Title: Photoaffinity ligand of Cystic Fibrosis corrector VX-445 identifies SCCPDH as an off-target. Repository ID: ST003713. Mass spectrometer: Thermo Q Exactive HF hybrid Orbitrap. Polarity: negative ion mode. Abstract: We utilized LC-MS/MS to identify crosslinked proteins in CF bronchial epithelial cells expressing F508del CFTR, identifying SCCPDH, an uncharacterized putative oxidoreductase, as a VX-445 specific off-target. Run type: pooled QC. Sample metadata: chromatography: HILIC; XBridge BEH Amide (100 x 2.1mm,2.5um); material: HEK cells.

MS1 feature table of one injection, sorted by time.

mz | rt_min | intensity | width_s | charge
528.274 | 1.48 | 7.3e4 | 3 | 1
594.342 | 1.48 | 5.9e4 | 3 | 1
797.607 | 1.48 | 5.2e4 | 6 | 1
554.289 | 1.48 | 3.8e4 | 3 | -
409.272 | 1.48 | 3.5e4 | 3 | -
568.326 | 1.48 | 3.4e4 | 3 | -
527.035 | 1.48 | 3.3e4 | 5 | -
415.122 | 1.48 | 2.6e4 | 3 | -
373.112 | 1.48 | 2.5e4 | 2 | -
577.032 | 1.48 | 2.5e4 | 8 | -
299.919 | 1.48 | 2.4e4 | 4 | -
401.107 | 1.48 | 2.4e4 | 3 | -
394.998 | 1.48 | 2.3e4 | 6 | -
506.289 | 1.48 | 1.8e5 | 3 | 1
540.331 | 1.48 | 1.1e5 | 4 | 1
566.347 | 1.48 | 8.3e4 | 3 | 1
572.385 | 1.48 | 7.0e4 | 3 | -
478.258 | 1.48 | 6.1e4 | 3 | 1
552.274 | 1.48 | 5.2e4 | 4 | 1
255.088 | 1.48 | 4.5e4 | 7 | -
694.431 | 1.48 | 3.2e4 | 4 | 1
566.311 | 1.48 | 3.0e4 | 3 | -
249.078 | 1.48 | 3.0e4 | 3 | -
477.038 | 1.48 | 2.7e4 | 5 | -
466.997 | 1.48 | 2.7e4 | 6 | -
248.960 | 1.48 | 2.7e4 | 2 | -
714.510 | 1.48 | 2.7e4 | 4 | -
720.447 | 1.48 | 2.5e4 | 3 | -
491.017 | 1.48 | 2.5e4 | 5 | -
173.046 | 1.48 | 2.5e4 | 2 | -
563.016 | 1.48 | 2.4e4 | 20 | -
479.016 | 1.48 | 2.4e4 | 20 | -
212.882 | 1.48 | 2.2e4 | 2 | -
437.304 | 1.48 | 2.2e4 | 2 | -
595.023 | 1.48 | 2.1e4 | 11 | -
226.978 | 1.49 | 7.6e4 | 2 | -
210.884 | 1.49 | 6.0e4 | 3 | -
463.023 | 1.49 | 4.5e4 | 4 | -
568.363 | 1.49 | 3.8e4 | 3 | -
445.032 | 1.49 | 3.7e4 | 5 | -
499.004 | 1.49 | 2.9e4 | 5 | -
530.289 | 1.49 | 2.5e4 | 3 | -
526.352 | 1.49 | 2.5e4 | 3 | -
287.084 | 1.49 | 2.5e4 | 3 | -
147.121 | 1.49 | 2.4e4 | 3 | -
439.003 | 1.49 | 2.2e4 | 22 | -
475.022 | 1.49 | 2.2e4 | 23 | -
288.992 | 1.49 | 2.1e4 | 19 | -
137.024 | 1.49 | 2.2e5 | 4 | -
224.803 | 1.49 | 1.4e5 | 3 | -
207.012 | 1.49 | 1.4e5 | 3 | -
391.290 | 1.49 | 8.0e4 | 3 | 1
115.076 | 1.49 | 6.0e4 | 4 | -
478.294 | 1.49 | 4.1e4 | 4 | -
511.183 | 1.49 | 3.9e4 | 3 | -
495.029 | 1.49 | 3.7e4 | 5 | -
409.236 | 1.49 | 3.0e4 | 3 | -
509.008 | 1.49 | 3.0e4 | 4 | -
285.126 | 1.49 | 2.9e4 | 3 | -
123.901 | 1.49 | 2.7e4 | 8 | -
531.010 | 1.49 | 2.7e4 | 7 | -
485.338 | 1.50 | 1.6e5 | 4 | 1
483.152 | 1.50 | 6.0e4 | 3 | -
509.289 | 1.50 | 5.2e4 | 4 | -
241.072 | 1.50 | 5.0e4 | 4 | -
185.027 | 1.50 | 3.8e4 | 4 | -
413.026 | 1.50 | 3.7e4 | 7 | -
316.739 | 1.50 | 3.0e4 | 2 | -
427.005 | 1.50 | 2.5e4 | 6 | -
432.995 | 1.50 | 2.4e4 | 4 | -
452.278 | 1.50 | 2.3e4 | 3 | -
526.315 | 1.50 | 2.1e4 | 2 | -
93.035 | 1.50 | 7.6e4 | 4 | -
399.010 | 1.50 | 5.7e4 | 7 | -
115.039 | 1.50 | 4.6e4 | 6 | -
449.007 | 1.50 | 4.6e4 | 6 | -
444.995 | 1.50 | 2.2e4 | 5 | -
415.004 | 1.50 | 2.2e4 | 7 | -
503.195 | 1.50 | 2.2e4 | 3 | -
226.801 | 1.51 | 6.9e4 | 3 | -
417.001 | 1.51 | 4.7e4 | 6 | -
538.315 | 1.51 | 4.1e4 | 3 | 1
384.994 | 1.51 | 3.4e4 | 5 | -
128.996 | 1.51 | 3.0e4 | 27 | -
459.011 | 1.51 | 2.8e4 | 6 | -
201.076 | 1.51 | 6.5e4 | 8 | -
431.016 | 1.51 | 5.9e4 | 6 | -
367.004 | 1.51 | 5.3e4 | 7 | -
381.019 | 1.51 | 3.9e4 | 7 | -
434.991 | 1.51 | 2.2e4 | 5 | -
441.020 | 1.51 | 2.1e4 | 6 | -
132.867 | 1.51 | 2.3e5 | 19 | -
165.019 | 1.51 | 9.4e4 | 12 | -
171.012 | 1.51 | 5.4e4 | 3 | -
199.007 | 1.51 | 4.3e4 | 3 | -
411.009 | 1.51 | 2.2e4 | 22 | -
126.904 | 1.52 | 7.9e4 | 7 | -
121.029 | 1.52 | 3.4e4 | 13 | -
443.016 | 1.52 | 2.2e4 | 24 | -
127.000 | 1.53 | 2.7e4 | 12 | -
